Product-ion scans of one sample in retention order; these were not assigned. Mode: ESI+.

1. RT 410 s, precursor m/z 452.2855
163.0277	32,
184.0726	55,
280.3037	33,
293.1317	31,
347.1662	30,
362.2017	35,
380.2144	31,
387.1114	33,
421.1725	31,
449.2747	92,
449.7798	47,
450.2835	122,
450.3502	38,
452.2851	999

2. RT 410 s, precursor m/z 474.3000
163.0132	30,
184.0721	55,
249.1023	26,
283.2682	35,
307.1343	28,
367.1867	33,
368.1983	34,
385.2048	79,
438.2844	73,
471.2932	56,
471.7900	59,
472.2968	72,
474.2978	999

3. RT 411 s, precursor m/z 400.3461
85.0299	999,
86.0323	40,
86.0978	28,
95.0858	40,
109.1016	25,
144.1029	105,
176.0610	27,
194.0717	22,
239.2413	47,
283.2654	785,
284.2695	126,
331.2180	26,
337.2031	34,
341.2729	183,
342.2784	36,
343.1986	43,
361.2072	63,
400.3452	693

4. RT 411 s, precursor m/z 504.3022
102.0923	100,
283.2660	999,
284.2689	200,
285.2711	22,
380.3174	58,
504.3025	219

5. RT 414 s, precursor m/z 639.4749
97.0645	33,
99.0808	220,
115.0768	267,
117.0934	99,
157.1236	999,
158.1262	86,
175.1336	40,
184.0744	227,
215.1655	87,
283.2661	168,
391.0355	39,
476.2391	74,
477.2359	82,
494.2500	34,
495.2449	125,
504.3004	34,
635.4384	32,
635.9105	95,
636.4365	520,
636.7364	31,
636.9194	155,
637.4351	131

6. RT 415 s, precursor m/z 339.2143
115.0079	77,
133.0176	204,
134.0603	180,
147.0357	78,
151.0282	225,
154.0762	401,
154.9444	80,
173.0490	212,
174.0927	720,
191.0611	422,
203.1134	999,
207.0559	84,
209.0708	406,
223.0874	104,
231.0915	289,
232.1354	229,
249.1032	589,
267.1125	78,
289.1350	395,
305.1323	76,
307.1469	377,
339.2145	777

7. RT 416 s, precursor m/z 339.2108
115.0060	174,
133.0159	270,
134.0591	132,
151.0282	247,
154.0741	257,
173.0489	138,
174.0907	713,
191.0581	396,
203.1110	999,
209.0692	587,
223.0817	83,
227.0821	87,
231.0905	218,
232.1317	308,
247.0821	108,
249.1001	571,
250.1035	106,
267.1120	113,
289.1317	386,
307.1442	316,
335.0006	125,
339.2108	812

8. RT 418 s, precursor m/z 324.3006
88.0401	24,
97.1015	28,
104.1067	46,
124.9994	90,
136.9319	39,
139.0324	46,
154.9398	130,
172.9516	63,
176.0606	31,
184.0730	222,
187.0303	23,
190.9634	46,
216.9747	46,
228.9777	51,
240.0996	121,
241.1036	26,
246.9834	46,
254.2847	999,
255.2891	115,
281.8953	30,
296.3057	64,
324.3018	274

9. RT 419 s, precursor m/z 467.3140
132.1032	21,
174.0877	7,
184.0743	11,
202.1054	6,
203.1111	18,
212.0622	7,
230.0671	12,
232.1320	10,
249.1020	8,
252.1503	9,
261.1599	7,
281.1709	10,
283.2653	7,
289.1335	6,
307.1432	13,
347.1760	10,
405.2191	12,
463.2567	7,
464.3047	54,
464.8098	49,
465.3117	12,
467.3134	999

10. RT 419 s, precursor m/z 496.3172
117.0554	18,
174.0914	13,
184.0748	46,
191.0621	16,
194.0901	34,
223.1137	30,
231.0947	13,
249.1019	23,
307.1419	23,
347.1792	31,
371.2051	12,
388.2335	14,
417.2540	21,
417.7545	16,
429.2502	13,
446.2722	46,
446.7790	23,
467.3112	43,
467.8141	28,
475.2919	69,
475.7986	33,
496.3170	999

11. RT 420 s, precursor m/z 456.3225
59.0538	216,
117.0921	999,
154.9427	263,
175.1353	586,
176.1391	194,
184.0745	850,
228.9773	224,
255.1582	316,
271.1484	189,
313.2022	365,
329.8892	239,
331.2125	507,
337.2179	189,
371.2425	306,
389.2531	599,
429.2796	373,
445.2813	219,
447.3004	740,
453.7933	196

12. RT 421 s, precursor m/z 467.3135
117.0923	7,
174.0918	8,
191.0610	7,
203.1138	18,
232.1343	11,
249.1012	8,
252.1549	5,
289.1319	8,
307.1458	9,
347.1770	16,
405.2176	7,
463.2670	5,
464.3027	54,
464.8068	39,
465.3055	12,
467.3137	999

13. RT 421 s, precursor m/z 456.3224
104.1087	325,
117.0919	569,
135.1026	195,
154.9422	224,
175.1333	365,
184.0741	999,
233.1737	200,
240.0979	381,
255.1617	309,
282.1717	219,
291.1683	244,
313.2024	255,
331.2050	464,
359.1940	190,
359.2573	219,
367.1995	186,
371.2383	202,
385.2080	193,
389.2560	576,
429.2875	468,
447.2980	611,
448.2934	249

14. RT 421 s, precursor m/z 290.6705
86.0987	118,
104.1082	407,
112.9917	339,
118.9212	107,
125.0009	199,
131.0028	251,
136.9290	150,
139.0328	105,
149.0159	204,
154.9431	335,
156.9755	116,
162.9464	127,
172.9514	205,
180.9577	170,
184.0744	999,
190.9631	200,
198.9700	219,
210.9701	152,
216.9793	190,
228.9785	218,
244.0291	109,
246.9911	155

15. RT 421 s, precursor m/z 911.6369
911.4028	7,
911.6374	999

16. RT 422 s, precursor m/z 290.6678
86.0981	236,
104.1076	634,
112.9905	178,
124.9991	152,
131.0016	287,
136.9298	204,
139.0287	116,
149.0127	189,
154.9418	205,
162.9500	99,
163.0124	94,
167.0212	146,
172.9521	197,
174.9840	85,
180.9562	269,
184.0725	999,
185.0744	104,
190.9620	267,
198.9676	245,
216.9790	349,
228.9767	250,
258.0401	78

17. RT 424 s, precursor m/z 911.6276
911.6282	999

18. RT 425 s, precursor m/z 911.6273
911.6283	999

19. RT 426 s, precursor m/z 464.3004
174.0912	115,
184.0725	167,
203.1118	377,
209.0667	64,
223.1236	127,
232.1313	112,
249.1004	112,
252.1511	161,
261.1554	106,
281.1713	114,
283.2614	62,
289.1297	176,
307.1436	188,
310.1887	110,
313.1937	74,
339.2152	124,
347.1738	292,
348.1779	71,
389.2527	106,
405.2132	155,
435.2766	104,
464.3009	999

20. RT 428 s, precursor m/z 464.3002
98.9841	74,
184.0760	111,
203.1108	306,
223.1257	96,
232.1315	122,
249.0999	206,
252.1477	203,
261.1559	74,
281.1676	186,
283.2584	90,
289.1319	182,
299.9003	68,
307.1435	175,
331.2036	81,
347.1768	159,
389.2552	70,
405.2128	213,
406.2152	74,
435.2812	164,
435.7769	85,
447.2919	81,
464.3009	999

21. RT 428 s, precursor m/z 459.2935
117.0907	107,
175.1327	63,
181.0383	41,
184.0750	94,
194.1053	42,
233.1779	49,
249.0996	42,
273.1711	49,
313.1985	105,
331.2097	137,
371.2401	75,
387.2299	45,
389.2503	313,
393.2066	46,
429.2765	61,
445.2742	43,
447.2912	282,
448.3003	85,
456.2827	170,
456.7853	83,
457.2923	87,
459.2943	999

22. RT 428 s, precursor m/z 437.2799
124.9986	101,
163.0168	54,
172.9510	61,
184.0743	132,
221.0703	64,
228.9778	45,
249.0979	63,
317.1826	44,
339.2182	68,
367.1913	197,
368.1988	53,
369.1898	50,
369.2436	43,
371.2294	70,
421.2100	52,
434.2687	95,
434.9339	52,
437.2793	999

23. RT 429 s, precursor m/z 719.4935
184.0725	29,
716.4629	53,
716.9653	37,
717.4658	23,
717.9703	8,
719.4927	999

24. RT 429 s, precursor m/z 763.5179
184.0721	38,
760.4891	15,
760.7714	5,
760.9950	15,
761.1211	6,
761.4951	9,
763.5187	999

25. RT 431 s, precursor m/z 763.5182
184.0726	67,
760.4835	6,
760.7831	5,
760.9920	7,
761.4399	11,
761.4915	10,
761.9948	5,
763.5194	999

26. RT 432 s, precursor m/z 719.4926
719.4932	999

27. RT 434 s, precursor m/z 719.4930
719.4928	999

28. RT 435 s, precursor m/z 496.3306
184.0755	8,
203.1118	12,
249.1003	7,
283.2631	29,
284.2644	6,
297.2788	91,
298.2818	21,
299.2841	5,
347.1772	11,
493.3244	29,
493.8229	21,
494.3240	15,
496.3304	999

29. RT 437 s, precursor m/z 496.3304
203.1107	8,
232.1342	6,
283.2621	20,
284.2649	6,
289.1312	6,
493.3226	32,
493.8217	26,
494.3288	9,
496.3304	999

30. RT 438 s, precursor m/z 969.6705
270.3145	5,
969.6705	999

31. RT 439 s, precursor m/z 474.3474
87.0437	130,
99.0793	192,
115.0748	107,
117.0902	441,
175.1323	308,
181.0798	66,
184.0726	84,
233.1782	97,
290.9034	69,
331.2124	64,
474.3476	999

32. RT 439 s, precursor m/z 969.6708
270.3154	5,
969.6705	999

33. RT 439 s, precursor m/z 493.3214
174.0893	68,
194.1068	61,
203.1115	212,
223.1265	84,
232.1313	137,
249.1002	91,
252.1449	74,
261.1533	71,
281.1681	86,
289.1330	79,
307.1441	82,
310.1908	87,
313.2009	79,
331.2119	108,
347.1727	142,
389.2495	55,
405.2177	121,
447.2908	78,
463.2575	56,
464.3022	110,
464.7997	55,
493.3210	999

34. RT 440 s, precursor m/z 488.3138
81.0315	20,
117.0909	102,
175.1321	52,
203.1102	35,
233.1734	24,
246.9764	25,
255.1558	33,
273.1613	33,
313.1997	135,
314.2032	27,
331.2127	124,
332.2122	36,
371.2401	78,
389.2497	117,
390.2530	53,
429.2807	29,
445.2742	22,
447.2922	174,
448.2953	33,
485.3041	29,
485.8098	32,
488.3148	999

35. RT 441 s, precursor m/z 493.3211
117.0916	72,
174.0918	58,
202.1016	60,
203.1107	240,
223.1253	66,
231.0896	58,
232.1321	153,
249.1034	75,
252.1474	122,
261.1516	60,
281.1691	106,
289.1320	70,
307.1419	118,
310.1925	116,
313.2025	95,
331.2147	184,
347.1749	133,
389.2508	71,
405.2160	103,
447.2944	93,
464.3032	109,
493.3213	999

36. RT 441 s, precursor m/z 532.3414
102.0926	21,
184.0715	14,
228.9695	30,
246.9784	36,
311.2939	188,
312.2952	50,
313.2034	28,
314.2052	15,
331.2136	75,
369.2275	16,
387.2436	17,
449.1892	34,
467.1987	47,
468.2010	13,
471.2947	14,
496.3305	220,
496.8346	92,
497.3340	40,
529.3270	56,
529.8345	43,
530.3411	35,
532.3403	999

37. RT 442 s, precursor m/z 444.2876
71.0742	23,
86.0958	32,
163.0146	33,
184.0697	43,
189.0988	41,
225.0413	22,
261.0931	27,
311.2950	112,
312.2949	32,
313.1989	21,
337.2015	22,
347.1778	23,
391.1845	23,
410.1960	21,
441.2840	60,
441.7741	29,
442.2817	28,
444.2886	999

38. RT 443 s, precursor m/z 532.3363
102.0922	61,
184.0716	21,
222.0363	22,
228.9671	20,
246.9812	24,
311.2938	768,
312.2981	207,
313.2006	31,
331.2135	93,
408.3394	49,
467.1953	33,
473.3011	18,
474.2977	27,
496.3315	261,
496.8336	145,
497.3360	23,
503.3307	26,
528.9911	18,
529.3272	59,
529.6653	24,
530.3382	20,
532.3387	999

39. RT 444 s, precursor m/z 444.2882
86.0974	24,
125.0006	23,
163.0146	23,
189.1005	26,
218.1163	23,
235.0831	25,
289.1293	28,
311.2922	55,
312.2962	40,
347.1718	26,
365.1596	24,
377.1835	32,
391.1776	23,
410.1981	24,
419.2620	23,
423.2637	31,
427.1982	26,
441.2872	38,
441.7865	56,
444.2865	999

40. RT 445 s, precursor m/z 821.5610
184.0732	16,
311.2966	7,
818.5355	12,
819.0327	12,
819.5276	7,
821.5616	999

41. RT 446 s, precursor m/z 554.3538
104.1094	5,
117.0560	10,
117.0910	8,
184.0729	9,
194.0902	12,
223.1099	25,
252.1311	18,
311.2923	11,
525.3503	22,
525.8566	26,
526.3470	5,
551.3291	6,
551.6779	6,
554.3551	999

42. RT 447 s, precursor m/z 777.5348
184.0730	5,
777.5352	999

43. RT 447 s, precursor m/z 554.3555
117.0557	14,
174.0730	6,
184.0721	11,
194.0869	14,
223.1104	15,
252.1314	17,
311.2970	12,
496.3248	6,
525.3552	34,
525.8566	19,
526.3625	7,
551.3448	5,
551.6793	7,
552.3597	6,
554.3554	999

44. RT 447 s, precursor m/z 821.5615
184.0735	19,
818.5297	25,
819.0353	18,
819.5294	10,
820.0359	6,
821.5607	999

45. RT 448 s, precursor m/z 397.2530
133.0169	64,
154.0751	118,
174.0907	179,
184.0750	63,
191.0565	210,
202.1060	69,
203.1116	613,
209.0688	176,
231.0898	168,
232.1325	339,
249.0993	313,
261.1528	86,
263.1155	80,
289.1292	205,
297.2817	80,
307.1424	280,
311.2967	75,
329.1639	86,
337.2067	182,
338.2063	74,
347.1738	389,
397.2527	999

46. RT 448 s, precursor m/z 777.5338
777.5346	999

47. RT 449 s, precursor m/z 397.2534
86.0968	46,
133.0167	70,
154.0759	89,
174.0895	267,
183.0938	49,
191.0580	184,
203.1109	469,
209.0682	109,
231.0915	120,
232.1317	314,
247.0827	50,
249.1021	202,
261.1533	61,
267.1127	54,
289.1319	147,
290.1737	67,
307.1437	214,
311.2963	71,
337.2033	129,
347.1735	310,
368.7308	45,
397.2540	999

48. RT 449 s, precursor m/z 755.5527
81.0721	25,
97.0649	31,
99.0805	301,
100.0844	28,
101.0962	30,
115.0750	248,
117.0904	143,
124.9989	23,
157.1218	999,
158.1243	130,
175.1333	85,
184.0730	636,
185.0775	31,
215.1627	88,
216.1670	25,
233.1744	29,
311.2918	58,
751.5161	34,
752.4973	358,
752.9941	253,
753.4981	211,
753.9975	56

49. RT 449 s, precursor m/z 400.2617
115.0072	139,
151.0273	281,
154.0762	215,
174.0905	496,
191.0585	347,
203.1109	642,
209.0688	321,
231.0874	226,
232.1309	286,
249.1024	594,
250.1030	155,
289.1315	294,
307.1414	436,
308.1445	185,
311.2910	219,
331.2160	180,
337.2054	371,
347.1745	395,
397.2514	617,
397.7551	999,
398.2467	779,
400.2635	698

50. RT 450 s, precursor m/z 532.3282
102.0913	107,
311.2939	999,
312.2977	230,
313.3000	26,
408.3439	64,
532.3290	299

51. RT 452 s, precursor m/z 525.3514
184.0729	5,
203.1109	5,
206.0699	8,
311.2950	38,
312.2985	8,
522.3423	25,
522.8442	20,
523.3448	9,
525.3519	999

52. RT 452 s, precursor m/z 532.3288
102.0918	103,
206.0697	22,
311.2942	999,
312.2979	248,
313.3021	21,
408.3459	74,
532.3295	370

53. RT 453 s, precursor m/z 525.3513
203.1110	5,
311.2945	34,
312.2982	6,
522.3423	26,
522.8440	21,
523.3436	8,
525.3516	999

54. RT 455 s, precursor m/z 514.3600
117.0907	111,
132.1010	54,
175.1322	66,
233.1743	25,
255.1577	25,
311.2938	664,
312.2974	999,
313.1982	67,
313.3000	155,
331.2089	66,
371.2405	45,
389.2503	107,
390.2551	44,
429.2831	35,
438.3542	295,
439.3579	35,
447.2927	131,
448.2907	25,
487.3247	28,
505.3359	65,
511.3500	44,
512.3503	29

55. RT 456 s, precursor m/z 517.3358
117.0907	88,
132.1015	163,
175.1324	45,
255.1556	40,
311.2942	98,
312.3002	23,
313.1960	63,
331.2086	70,
371.2411	36,
389.2500	105,
390.2543	31,
398.3631	39,
429.2827	29,
438.3553	999,
439.3586	230,
440.3622	25,
447.2925	119,
448.2954	35,
505.3362	57,
506.3396	27,
514.3242	23,
517.3358	691

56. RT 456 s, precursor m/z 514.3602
117.0911	338,
132.1017	185,
175.1319	164,
233.1720	67,
255.1560	110,
273.1653	63,
311.2953	507,
312.2969	476,
313.1962	207,
331.2086	250,
371.2397	112,
389.2507	494,
390.2560	105,
429.2816	111,
438.3542	999,
439.3573	86,
445.2765	62,
447.2922	393,
448.2975	78,
487.3232	71,
505.3332	252,
506.3338	82

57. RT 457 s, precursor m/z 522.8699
117.0905	500,
174.0902	374,
175.1351	381,
184.0725	722,
203.1114	999,
232.1332	610,
249.0990	462,
252.1477	420,
281.1702	700,
289.1292	460,
307.1418	545,
331.2117	544,
347.1736	879,
389.2480	368,
405.2137	567,
438.3557	513,
439.3566	483,
440.3600	606,
447.2925	682,
478.3280	379,
493.3189	351,
505.3350	556

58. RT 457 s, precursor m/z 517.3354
117.0903	97,
132.1006	121,
175.1327	44,
255.1575	36,
311.2939	57,
313.1994	68,
331.2078	79,
371.2396	49,
389.2507	141,
390.2550	35,
398.3648	28,
429.2801	24,
438.3548	592,
439.3571	109,
440.3597	23,
447.2904	138,
448.2950	51,
505.3344	93,
506.3366	31,
514.3251	35,
514.8304	31,
517.3357	999

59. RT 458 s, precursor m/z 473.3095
184.0706	14,
218.1166	17,
259.0805	11,
277.0964	46,
279.0987	11,
317.1835	9,
394.3267	122,
395.3282	22,
452.2991	10,
470.3028	29,
470.8063	30,
471.3051	11,
473.3104	999

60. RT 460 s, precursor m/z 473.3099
189.0924	15,
218.1184	10,
277.0975	20,
278.0970	10,
317.1743	13,
347.1759	15,
394.3297	57,
419.2730	11,
452.2976	19,
452.7972	12,
470.3020	58,
470.8022	39,
471.3039	13,
473.3102	999

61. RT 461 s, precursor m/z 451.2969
85.0287	33,
124.9986	12,
163.0138	18,
184.0714	28,
225.1247	17,
249.1001	15,
267.1046	11,
287.1177	11,
289.1314	12,
293.1242	18,
307.1441	15,
347.1737	21,
448.2903	38,
448.7863	36,
449.2927	23,
451.2964	999

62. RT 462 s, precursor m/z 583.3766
117.0559	10,
184.0714	5,
194.0850	9,
223.1086	16,
252.1273	9,
281.1492	6,
371.2018	5,
554.3768	30,
554.8759	23,
555.3770	5,
581.3748	7,
583.3759	999

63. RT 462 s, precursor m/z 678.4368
104.1031	10,
124.9991	10,
133.0832	17,
157.1219	18,
177.1126	10,
184.0730	443,
185.0759	26,
491.3709	19,
642.4321	22,
642.9236	12,
643.4340	9,
657.4134	12,
674.8909	22,
675.1509	11,
675.3726	10,
675.4472	25,
675.9282	19,
676.0545	61,
676.3879	60,
676.4511	22,
676.7235	133,
678.4371	999

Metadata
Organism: Mus musculus
Instrument: impact
Study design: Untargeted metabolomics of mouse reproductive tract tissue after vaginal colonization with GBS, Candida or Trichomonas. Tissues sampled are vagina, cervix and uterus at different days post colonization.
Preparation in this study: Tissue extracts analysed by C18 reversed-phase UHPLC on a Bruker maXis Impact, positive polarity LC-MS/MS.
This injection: material: vagina; treatment: Candida colonization; method: C18 RP-UHPLC positive maXis Impact
Keywords: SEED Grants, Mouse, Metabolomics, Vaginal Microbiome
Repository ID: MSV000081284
